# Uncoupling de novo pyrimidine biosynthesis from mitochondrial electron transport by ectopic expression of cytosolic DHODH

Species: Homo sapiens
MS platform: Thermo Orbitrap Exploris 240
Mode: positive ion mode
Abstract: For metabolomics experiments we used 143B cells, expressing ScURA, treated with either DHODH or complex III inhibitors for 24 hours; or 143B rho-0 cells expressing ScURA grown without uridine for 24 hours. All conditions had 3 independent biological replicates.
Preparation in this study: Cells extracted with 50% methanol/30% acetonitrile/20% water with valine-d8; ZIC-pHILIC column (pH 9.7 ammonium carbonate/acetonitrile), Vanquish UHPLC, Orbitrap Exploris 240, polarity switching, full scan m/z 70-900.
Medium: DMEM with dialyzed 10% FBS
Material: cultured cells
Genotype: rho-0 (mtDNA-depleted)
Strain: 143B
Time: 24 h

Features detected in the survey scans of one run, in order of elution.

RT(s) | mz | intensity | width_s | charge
514 | 472.001 | 5.2e5 | 12 | 1
514 | 855.066 | 2.7e5 | 7 | 1
514 | 777.110 | 2.0e5 | 11 | -
514 | 74.060 | 1.4e5 | 166 | -
514 | 506.014 | 1.4e5 | 11 | -
514 | 877.049 | 1.3e5 | 8 | -
514 | 776.879 | 8.2e4 | 7 | -
514 | 637.137 | 7.3e4 | 13 | -
514 | 897.063 | 7.3e4 | 9 | -
514 | 259.129 | 5.4e4 | 8 | -
514 | 527.159 | 5.3e4 | 10 | -
514 | 661.107 | 5.0e4 | 10 | -
515 | 299.121 | 1.8e5 | 11 | -
515 | 191.111 | 9.6e4 | 35 | -
515 | 625.983 | 9.2e4 | 12 | -
515 | 178.123 | 7.1e4 | 80 | -
515 | 527.996 | 6.1e4 | 12 | -
515 | 209.154 | 5.0e4 | 68 | -
516 | 777.187 | 2.1e5 | 19 | -
516 | 235.093 | 1.9e5 | 11 | -
516 | 279.686 | 1.3e5 | 13 | -
516 | 776.955 | 1.0e5 | 17 | -
516 | 493.983 | 5.9e4 | 10 | -
517 | 285.119 | 1.6e5 | 14 | -
517 | 234.145 | 1.2e5 | 8 | -
517 | 841.450 | 9.2e4 | 8 | -
517 | 263.124 | 5.6e4 | 9 | -
518 | 262.151 | 2.8e5 | 8 | -
518 | 289.162 | 1.8e5 | 7 | -
518 | 777.418 | 8.8e4 | 14 | -
518 | 217.082 | 7.9e4 | 9 | -
518 | 139.018 | 7.3e4 | 35 | -
519 | 146.165 | 8.5e5 | 7 | 1
519 | 190.993 | 4.1e5 | 6 | -
519 | 261.156 | 1.4e5 | 8 | -
519 | 156.991 | 1.4e5 | 34 | -
519 | 220.935 | 1.2e5 | 13 | -
519 | 303.178 | 9.3e4 | 8 | -
519 | 212.975 | 7.4e4 | 5 | -
519 | 156.077 | 7.1e4 | 22 | -
519 | 128.954 | 6.5e4 | 6 | -
519 | 730.238 | 6.4e4 | 7 | -
520 | 232.140 | 2.2e5 | 5 | -
520 | 204.134 | 1.4e5 | 6 | -
520 | 97.991 | 1.1e5 | 38 | -
520 | 359.842 | 6.5e4 | 6 | -
520 | 123.040 | 6.2e4 | 36 | -
520 | 284.197 | 4.6e5 | 30 | -
520 | 339.264 | 2.4e5 | 34 | 1
520 | 271.104 | 8.8e4 | 7 | -
520 | 428.276 | 7.9e4 | 29 | -
520 | 115.964 | 7.8e4 | 15 | -
520 | 220.925 | 7.2e4 | 4 | -
520 | 164.930 | 6.6e4 | 6 | -
520 | 569.978 | 5.4e4 | 12 | -
521 | 747.721 | 8.5e4 | 8 | -
521 | 354.036 | 5.5e4 | 5 | -
522 | 142.948 | 3.1e5 | 7 | -
522 | 262.907 | 2.4e5 | 5 | -
522 | 275.935 | 7.2e4 | 17 | -
522 | 747.637 | 7.0e4 | 16 | -
523 | 358.876 | 2.4e5 | 5 | -
523 | 240.925 | 2.1e5 | 4 | -
523 | 142.026 | 1.3e5 | 9 | -
523 | 815.421 | 8.1e4 | 19 | -
523 | 253.008 | 7.4e4 | 8 | -
523 | 436.879 | 6.6e4 | 4 | -
523 | 349.055 | 5.2e4 | 10 | -
523 | 482.807 | 5.2e4 | 4 | -
524 | 460.825 | 3.5e5 | 6 | -
524 | 841.701 | 2.8e5 | 33 | -
524 | 221.077 | 1.9e5 | 8 | -
524 | 841.534 | 1.3e5 | 5 | -
524 | 461.919 | 1.3e5 | 5 | -
524 | 578.776 | 1.1e5 | 27 | -
524 | 204.087 | 1.1e5 | 9 | -
524 | 815.513 | 1.0e5 | 9 | -
524 | 436.867 | 7.3e4 | 4 | -
525 | 514.838 | 1.6e5 | 22 | -
525 | 353.921 | 1.3e5 | 26 | -
525 | 357.056 | 1.3e5 | 14 | -
525 | 777.495 | 1.1e5 | 7 | -
525 | 454.817 | 8.3e4 | 25 | -
525 | 248.088 | 7.9e4 | 9 | -
525 | 815.330 | 6.6e4 | 10 | -
526 | 336.894 | 8.1e5 | 23 | 1
526 | 418.865 | 1.3e5 | 18 | -
526 | 418.857 | 1.1e5 | 14 | -
526 | 350.290 | 1.0e5 | 382 | -
526 | 747.554 | 6.8e4 | 8 | -
527 | 433.887 | 6.9e5 | 20 | -
527 | 136.062 | 3.8e5 | 11 | -
527 | 658.742 | 1.8e5 | 18 | -
527 | 290.146 | 9.3e4 | 12 | -
528 | 98.984 | 8.4e5 | 5 | -
528 | 492.008 | 1.8e5 | 10 | -
528 | 556.794 | 1.6e5 | 18 | -
528 | 549.399 | 8.5e4 | 8 | -
528 | 720.080 | 7.5e4 | 11 | -
528 | 400.901 | 7.2e4 | 16 | -
529 | 573.820 | 1.3e5 | 18 | -
529 | 332.885 | 8.6e4 | 30 | -
529 | 476.827 | 8.4e4 | 21 | -
529 | 190.957 | 8.2e4 | 12 | -
529 | 103.956 | 5.9e4 | 17 | -
530 | 294.938 | 1.8e5 | 13 | -
530 | 338.076 | 1.5e5 | 8 | -
530 | 262.140 | 9.8e4 | 13 | -
530 | 636.760 | 8.5e4 | 13 | -
530 | 605.896 | 7.8e4 | 13 | -
530 | 720.223 | 7.6e4 | 14 | -
530 | 218.984 | 7.2e4 | 37 | -
530 | 720.509 | 6.3e4 | 10 | -
530 | 203.007 | 6.2e4 | 18 | -
531 | 196.961 | 6.1e5 | 12 | -
531 | 116.011 | 2.7e5 | 13 | -
531 | 392.915 | 2.3e5 | 14 | -
531 | 409.942 | 1.4e5 | 14 | -
531 | 766.777 | 1.4e5 | 8 | -
531 | 490.892 | 1.2e5 | 14 | -
531 | 311.965 | 1.1e5 | 14 | -
531 | 188.958 | 1.0e5 | 12 | -
531 | 213.988 | 8.4e4 | 12 | -
531 | 357.934 | 8.3e4 | 25 | -
531 | 373.912 | 7.7e4 | 31 | -
531 | 709.724 | 7.2e4 | 22 | -
531 | 304.162 | 6.2e4 | 11 | -
531 | 774.237 | 5.9e4 | 8 | -
532 | 653.787 | 1.7e5 | 14 | -
532 | 507.918 | 1.2e5 | 14 | -
532 | 767.009 | 1.1e5 | 12 | -
532 | 588.869 | 8.9e4 | 14 | -
532 | 830.842 | 8.5e4 | 17 | -
532 | 719.936 | 8.0e4 | 14 | -
532 | 630.446 | 6.1e4 | 14 | -
532 | 335.932 | 5.7e4 | 29 | -
532 | 630.321 | 5.4e4 | 14 | -
533 | 205.082 | 2.3e5 | 10 | -
533 | 712.079 | 1.6e5 | 11 | -
533 | 766.623 | 1.3e5 | 20 | -
533 | 293.907 | 1.3e5 | 27 | -
533 | 240.143 | 1.1e5 | 28 | -
533 | 720.366 | 8.5e4 | 14 | -
533 | 294.905 | 6.4e4 | 27 | -
533 | 630.070 | 5.4e4 | 9 | -
534 | 617.823 | 9.3e5 | 37 | -
534 | 618.199 | 8.5e5 | 40 | -
534 | 316.904 | 2.0e5 | 26 | -
534 | 193.998 | 1.7e5 | 23 | -
534 | 766.700 | 1.7e5 | 11 | -
534 | 830.508 | 1.4e5 | 12 | -
534 | 712.151 | 1.2e5 | 12 | -
534 | 830.424 | 1.1e5 | 14 | 3
534 | 630.196 | 8.6e4 | 8 | -
534 | 830.341 | 8.5e4 | 15 | 3
534 | 413.897 | 8.0e4 | 25 | -
534 | 711.793 | 6.1e4 | 12 | -
535 | 766.855 | 1.5e5 | 17 | -
535 | 766.546 | 1.1e5 | 13 | -
535 | 618.700 | 9.4e4 | 14 | -
535 | 236.957 | 8.1e4 | 33 | -
535 | 827.760 | 6.2e4 | 17 | -
535 | 828.011 | 6.1e4 | 7 | -
535 | 712.366 | 5.7e4 | 12 | -
536 | 139.988 | 1.3e5 | 16 | -
536 | 766.932 | 1.1e5 | 8 | -
536 | 141.983 | 5.6e4 | 12 | -
536 | 710.793 | 5.3e4 | 6 | -
536 | 764.241 | 9.4e4 | 10 | -
536 | 427.095 | 8.4e4 | 11 | -
536 | 549.511 | 7.0e4 | 15 | -
536 | 764.318 | 6.6e4 | 11 | -
536 | 823.262 | 5.9e4 | 14 | -
537 | 376.971 | 6.7e5 | 14 | 1
537 | 278.994 | 5.8e5 | 13 | -
537 | 280.990 | 2.5e5 | 13 | -
537 | 276.155 | 1.6e5 | 10 | -
537 | 694.848 | 1.1e5 | 10 | -
537 | 706.799 | 1.1e5 | 40 | -
537 | 448.835 | 1.0e5 | 28 | -
537 | 109.028 | 9.5e4 | 8 | -
537 | 654.771 | 9.2e4 | 16 | -
537 | 391.884 | 8.0e4 | 27 | -
537 | 767.086 | 5.2e4 | 12 | -
538 | 474.948 | 5.8e5 | 13 | 1
538 | 90.091 | 2.2e5 | 25 | -
538 | 764.395 | 8.7e4 | 7 | -
538 | 392.882 | 6.3e4 | 28 | -
538 | 209.173 | 5.9e4 | 376 | -
539 | 414.884 | 2.6e5 | 27 | -
539 | 320.021 | 1.8e5 | 12 | -
539 | 528.839 | 1.3e5 | 28 | -
539 | 414.897 | 1.2e5 | 16 | -
539 | 322.016 | 8.6e4 | 11 | -
539 | 531.864 | 8.0e4 | 23 | -
539 | 827.844 | 8.0e4 | 10 | -
539 | 333.931 | 7.4e4 | 26 | -
539 | 454.958 | 6.3e4 | 13 | -
539 | 274.948 | 5.0e4 | 20 | -
540 | 430.862 | 3.4e5 | 28 | -
540 | 120.966 | 1.0e5 | 20 | -
540 | 439.842 | 7.9e4 | 25 | -
540 | 160.043 | 7.2e4 | 12 | -
540 | 546.812 | 5.4e4 | 21 | -
540 | 447.068 | 5.0e4 | 8 | -
541 | 398.953 | 2.0e5 | 13 | -
541 | 400.949 | 1.1e5 | 10 | -
541 | 245.057 | 8.2e4 | 13 | -
541 | 766.469 | 7.0e4 | 14 | -
541 | 213.094 | 5.1e4 | 24 | -
542 | 240.144 | 1.0e5 | 6 | -
542 | 352.935 | 6.7e4 | 16 | -
542 | 536.819 | 6.2e4 | 14 | -
542 | 482.806 | 6.1e4 | 14 | -
542 | 394.895 | 5.3e4 | 20 | -
542 | 243.074 | 5.1e4 | 8 | -
543 | 191.066 | 6.3e5 | 9 | 1
543 | 213.048 | 1.2e5 | 8 | -
543 | 461.919 | 1.2e5 | 18 | -
543 | 496.930 | 7.5e4 | 12 | -
543 | 549.400 | 5.1e4 | 13 | -
544 | 258.663 | 1.7e5 | 14 | 2
544 | 218.943 | 1.2e5 | 17 | -
544 | 338.886 | 1.2e5 | 21 | -
544 | 436.866 | 8.5e4 | 13 | -
544 | 416.874 | 5.3e4 | 26 | -
544 | 764.472 | 5.2e4 | 17 | -
545 | 198.953 | 5.2e5 | 18 | -
545 | 306.095 | 7.6e4 | 11 | -
546 | 706.083 | 7.6e5 | 39 | -
546 | 618.324 | 6.1e5 | 37 | -
546 | 283.019 | 4.6e5 | 12 | -
546 | 243.026 | 4.5e5 | 10 | -
546 | 142.948 | 3.4e5 | 16 | -
546 | 262.907 | 2.9e5 | 10 | -
546 | 358.876 | 2.6e5 | 15 | -
546 | 705.797 | 2.4e5 | 37 | -
546 | 706.656 | 2.3e5 | 37 | -
546 | 338.902 | 1.4e5 | 13 | -
546 | 436.879 | 9.5e4 | 13 | -
546 | 278.881 | 6.5e4 | 7 | -
546 | 225.016 | 5.6e4 | 9 | -
546 | 402.978 | 5.3e4 | 8 | -
546 | 470.817 | 5.2e4 | 14 | -
547 | 261.037 | 2.5e5 | 9 | -
547 | 240.925 | 2.1e5 | 14 | -
547 | 219.005 | 1.9e5 | 8 | -
547 | 330.073 | 1.2e5 | 14 | -
547 | 237.016 | 1.1e5 | 7 | -
547 | 452.844 | 9.1e4 | 14 | -
547 | 380.858 | 9.0e4 | 11 | -
548 | 313.030 | 2.7e5 | 9 | -
548 | 318.912 | 5.6e4 | 13 | -
549 | 273.037 | 3.6e5 | 12 | -
549 | 823.429 | 1.4e5 | 29 | -
549 | 220.935 | 1.3e5 | 13 | -
549 | 360.884 | 5.1e4 | 9 | -
550 | 705.939 | 5.7e5 | 38 | -
550 | 711.936 | 1.4e5 | 9 | -
551 | 405.010 | 1.3e5 | 11 | -
551 | 584.089 | 1.2e5 | 9 | -
551 | 422.036 | 8.0e4 | 14 | -
551 | 777.341 | 7.3e4 | 7 | -
551 | 250.038 | 2.0e5 | 11 | -
551 | 589.045 | 5.4e4 | 7 | -
552 | 212.099 | 2.8e5 | 5 | -
552 | 823.596 | 2.1e5 | 21 | 2
552 | 551.967 | 1.5e5 | 17 | -
552 | 741.904 | 1.2e5 | 8 | -
552 | 647.936 | 8.6e4 | 15 | -
552 | 298.059 | 5.5e4 | 9 | -
552 | 627.963 | 5.2e4 | 6 | -
552 | 264.253 | 5.2e4 | 69 | -
553 | 291.130 | 7.8e5 | 10 | 1
553 | 617.698 | 4.3e5 | 35 | -
553 | 706.513 | 3.5e5 | 38 | -
553 | 725.925 | 2.2e5 | 8 | 1
553 | 823.763 | 2.1e5 | 27 | -
553 | 643.927 | 9.7e4 | 8 | -
553 | 767.009 | 9.7e4 | 11 | -
553 | 649.945 | 9.4e4 | 8 | -
553 | 830.842 | 8.5e4 | 14 | -
553 | 131.118 | 6.5e4 | 51 | -
553 | 669.918 | 5.9e4 | 14 | -
553 | 388.182 | 5.6e4 | 6 | -
554 | 706.369 | 5.8e5 | 37 | -
554 | 618.450 | 2.8e5 | 37 | -
554 | 258.110 | 1.4e5 | 13 | -
554 | 213.095 | 1.0e5 | 11 | -
554 | 719.091 | 7.7e4 | 16 | -
554 | 549.511 | 7.4e4 | 9 | -
554 | 777.264 | 7.1e4 | 9 | -
554 | 830.925 | 6.5e4 | 11 | -
554 | 703.957 | 6.1e4 | 7 | -
554 | 661.900 | 6.0e4 | 8 | -
554 | 662.898 | 6.0e4 | 15 | -
554 | 747.908 | 5.9e4 | 9 | -
555 | 706.226 | 8.1e5 | 37 | -
555 | 605.980 | 2.7e5 | 11 | 1
555 | 567.970 | 1.2e5 | 13 | -
555 | 240.143 | 1.1e5 | 26 | -
555 | 594.561 | 1.0e5 | 21 | -
555 | 823.261 | 7.8e4 | 21 | -
555 | 679.497 | 7.1e4 | 20 | -
555 | 545.950 | 6.4e4 | 8 | -
555 | 794.246 | 6.3e4 | 6 | -
555 | 546.999 | 6.3e4 | 10 | -
555 | 595.936 | 5.9e4 | 40 | -
556 | 529.973 | 7.6e5 | 10 | 1
556 | 570.999 | 3.9e5 | 10 | 1
556 | 683.967 | 2.7e5 | 14 | 1
556 | 627.949 | 2.2e5 | 9 | 1
556 | 563.923 | 2.2e5 | 12 | -
556 | 618.575 | 1.6e5 | 33 | -
556 | 564.920 | 1.4e5 | 13 | -
556 | 586.977 | 1.2e5 | 8 | -
556 | 677.495 | 8.7e4 | 8 | -
556 | 677.638 | 8.5e4 | 9 | -
556 | 794.413 | 7.5e4 | 17 | -
556 | 764.240 | 7.0e4 | 14 | -
556 | 183.102 | 5.7e4 | 174 | -
557 | 553.061 | 2.1e5 | 13 | -
557 | 710.508 | 2.1e5 | 17 | -
557 | 525.030 | 1.3e5 | 12 | -
557 | 841.619 | 1.2e5 | 8 | -
557 | 580.950 | 9.9e4 | 13 | 1
557 | 565.918 | 9.2e4 | 10 | -
557 | 596.062 | 7.8e4 | 30 | -
557 | 605.947 | 7.2e4 | 10 | -
557 | 127.001 | 6.7e4 | 10 | -
557 | 257.153 | 6.2e4 | 8 | -
557 | 223.180 | 6.2e4 | 316 | -
557 | 241.180 | 5.1e4 | 371 | -
558 | 710.078 | 6.2e5 | 26 | -
558 | 136.062 | 4.7e5 | 16 | -
558 | 621.569 | 2.4e5 | 22 | -
558 | 827.923 | 2.1e5 | 16 | -
558 | 306.181 | 1.8e5 | 47 | -
558 | 681.213 | 1.4e5 | 36 | -
558 | 594.811 | 1.2e5 | 9 | -
558 | 827.756 | 1.2e5 | 24 | -
558 | 217.107 | 1.0e5 | 370 | -
558 | 177.045 | 9.2e4 | 7 | -
558 | 594.686 | 7.7e4 | 21 | -
558 | 593.185 | 6.6e4 | 27 | -
558 | 507.971 | 6.4e4 | 8 | -
559 | 484.277 | 3.2e5 | 10 | 1
559 | 621.695 | 1.8e5 | 10 | -
559 | 712.007 | 1.7e5 | 7 | -
559 | 508.022 | 1.4e5 | 11 | -
559 | 225.196 | 1.2e5 | 31 | -
559 | 592.809 | 1.2e5 | 12 | -
559 | 247.094 | 1.1e5 | 13 | -
559 | 803.992 | 1.1e5 | 8 | -
559 | 105.074 | 1.1e5 | 50 | -
559 | 348.070 | 1.0e5 | 14 | -
559 | 794.580 | 8.4e4 | 23 | -
559 | 721.994 | 7.8e4 | 9 | -
560 | 116.034 | 4.7e5 | 9 | -
560 | 709.792 | 4.2e5 | 26 | -
560 | 710.365 | 3.3e5 | 24 | -
560 | 621.444 | 3.0e5 | 9 | -
560 | 684.047 | 2.6e5 | 7 | 1
560 | 178.048 | 1.3e5 | 8 | -
560 | 819.971 | 1.3e5 | 7 | -
560 | 706.015 | 1.2e5 | 8 | 1
560 | 710.651 | 1.1e5 | 23 | -
560 | 507.978 | 1.1e5 | 14 | -
560 | 706.030 | 9.7e4 | 10 | -
560 | 728.012 | 8.5e4 | 10 | -
560 | 646.627 | 6.6e4 | 4 | -
560 | 739.966 | 5.1e4 | 7 | -
561 | 88.039 | 8.3e5 | 8 | -
561 | 709.935 | 6.1e5 | 30 | -
561 | 710.221 | 5.6e5 | 24 | -
561 | 353.094 | 5.2e5 | 8 | 1
561 | 222.108 | 4.4e5 | 12 | 1
561 | 828.090 | 3.8e5 | 25 | -
561 | 681.069 | 2.1e5 | 20 | -
561 | 131.045 | 2.0e5 | 9 | -
561 | 712.080 | 1.8e5 | 7 | -
561 | 712.222 | 1.8e5 | 9 | -
561 | 243.645 | 1.7e5 | 10 | -
561 | 828.591 | 1.5e5 | 12 | -
561 | 74.024 | 1.5e5 | 9 | -
561 | 830.592 | 1.4e5 | 7 | -
561 | 545.960 | 1.3e5 | 15 | -
561 | 228.196 | 1.0e5 | 367 | -
561 | 828.758 | 1.0e5 | 29 | -
561 | 594.936 | 8.1e4 | 17 | -
561 | 794.747 | 7.4e4 | 19 | -
561 | 828.925 | 6.5e4 | 17 | -
561 | 122.081 | 6.0e4 | 107 | -
561 | 372.223 | 5.6e4 | 71 | -
561 | 540.109 | 5.2e4 | 6 | -
562 | 364.065 | 6.9e5 | 8 | 1
562 | 303.048 | 2.6e5 | 8 | -
562 | 215.006 | 2.2e5 | 8 | -
562 | 828.257 | 2.1e5 | 30 | -
562 | 621.068 | 1.2e5 | 5 | -
